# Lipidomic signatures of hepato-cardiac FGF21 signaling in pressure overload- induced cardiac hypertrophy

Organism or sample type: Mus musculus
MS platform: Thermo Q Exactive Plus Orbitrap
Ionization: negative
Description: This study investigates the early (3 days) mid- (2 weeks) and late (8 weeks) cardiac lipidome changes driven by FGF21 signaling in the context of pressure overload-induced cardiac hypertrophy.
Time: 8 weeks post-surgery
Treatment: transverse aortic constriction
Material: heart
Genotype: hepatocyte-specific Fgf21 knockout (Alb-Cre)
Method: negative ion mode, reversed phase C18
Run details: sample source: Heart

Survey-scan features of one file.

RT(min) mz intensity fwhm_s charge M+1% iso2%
4.88 176.9969 6.3e4 67 - - -
4.90 796.5139 1.4e5 6 1 35 -
4.90 323.0135 1.1e5 21 - - -
4.90 230.9311 8.9e4 34 - - -
4.90 533.0424 8.1e4 18 - - -
4.90 169.0070 7.8e4 21 - - -
4.90 202.9928 7.3e4 49 - - -
4.90 253.1192 6.8e4 14 - - -
4.90 301.0116 6.2e4 6 - - -
4.90 429.0368 6.2e4 32 - - -
4.90 395.0151 6.1e4 24 - - -
4.91 1023.4908 3.2e5 11 - - -
4.91 942.5482 1.9e5 12 1 43 -
4.91 279.1715 9.2e4 9 - - -
4.91 174.8868 7.1e4 29 - - -
4.91 455.0141 6.8e4 28 - - -
4.91 543.0464 6.8e4 38 - - -
4.91 238.9320 6.7e4 62 - - -
4.91 389.0062 6.4e4 44 - - -
4.91 509.0240 6.2e4 62 - - -
4.92 159.8837 3.9e5 116 - - -
4.92 158.8848 3.4e5 153 - - -
4.92 828.5188 3.1e5 7 1 51 -
4.92 200.9391 2.8e5 24 - - -
4.92 864.5323 2.5e5 10 1 76 37
4.92 233.0038 9.2e4 39 - - -
4.92 154.9728 8.4e4 7 - - -
4.92 212.9966 7.7e4 6 - - -
4.92 593.0434 6.3e4 53 - - -
4.92 505.0493 5.9e4 6 - - -
4.95 988.5380 3.1e5 11 1 95 34
4.95 815.5249 1.6e5 8 - - -
4.95 241.0102 1.1e5 24 - - -
4.95 233.9302 1.1e5 11 - - -
4.95 611.0338 8.4e4 12 - - -
4.95 397.0310 8.2e4 18 - - -
4.95 339.0084 8.0e4 64 - - -
4.95 258.0075 7.1e4 8 - - -
4.95 365.0246 7.0e4 57 - - -
4.95 523.0400 6.6e4 13 - - -
4.95 541.0306 6.6e4 14 - - -
4.95 481.0129 6.3e4 33 - - -
4.96 206.9416 3.2e5 21 - - -
4.96 746.6143 2.4e5 11 1 37 -
4.96 1022.4919 2.2e5 13 - - -
4.96 229.0088 1.1e5 38 - - -
4.96 415.0212 1.0e5 8 - - -
4.96 461.0432 7.2e4 18 - - -
4.96 234.9995 7.0e4 89 - - -
4.96 230.9876 6.8e4 9 - - -
4.96 279.0062 6.6e4 61 - - -
4.96 164.9957 6.3e4 56 - - -
4.96 675.0470 5.9e4 55 - - -
4.96 255.0062 5.9e4 27 - - -
4.98 1024.4921 2.7e5 10 1 39 -
4.98 160.8864 1.3e5 7 - - -
4.98 246.9997 1.2e5 73 - - -
4.98 790.5032 1.2e5 8 1 49 -
4.98 159.0551 9.2e4 48 - - -
4.98 860.4188 8.7e4 6 - - -
4.98 204.9885 8.4e4 16 - - -
4.98 593.0251 7.5e4 14 - - -
4.98 539.0346 7.2e4 38 - - -
4.98 603.0476 6.9e4 19 - - -
4.98 505.0120 6.9e4 18 - - -
4.98 399.0270 6.6e4 22 - - -
4.98 595.0403 6.6e4 11 - - -
4.98 767.0535 6.1e4 9 - - -
4.99 451.0389 7.7e4 10 - - -
4.99 353.0246 7.4e4 26 - - -
4.99 207.0043 7.3e4 25 - - -
4.99 216.9924 6.2e4 23 - - -
4.99 274.9958 6.1e4 43 - - -
5.00 197.0022 1.2e5 7 - - -
5.00 383.0154 9.2e4 38 - - -
5.00 161.8879 6.6e4 2 - - -
5.00 417.0173 6.3e4 9 - - -
5.01 513.0184 5.9e4 5 - - -
5.02 234.9290 1.1e5 21 - - -
5.02 405.0173 9.2e4 57 - - -
5.02 559.0407 7.6e4 25 - - -
5.03 806.5355 1.5e5 11 1 54 -
5.03 152.9956 7.9e4 40 - - -
5.03 218.1292 7.6e4 61 - - -
5.03 335.0138 6.6e4 19 - - -
5.04 337.0296 1.1e5 19 - - -
5.04 742.6322 9.7e4 15 1 36 -
5.04 551.0333 7.0e4 52 - - -
5.04 385.0312 6.8e4 6 - - -
5.04 501.0363 6.5e4 40 - - -
5.05 909.5507 9.6e4 6 1 50 -
5.05 333.0183 6.9e4 53 - - -
5.06 839.6192 1.5e5 50 - - -
5.06 161.8882 7.8e4 11 - - -
5.08 342.8555 1.1e5 12 - - -
5.08 341.8576 9.9e4 10 - - -
5.08 192.9884 8.9e4 51 - - -
5.08 815.5619 6.4e4 15 1 72 -
5.08 230.9881 6.3e4 9 - - -
5.08 301.0119 6.1e4 18 - - -
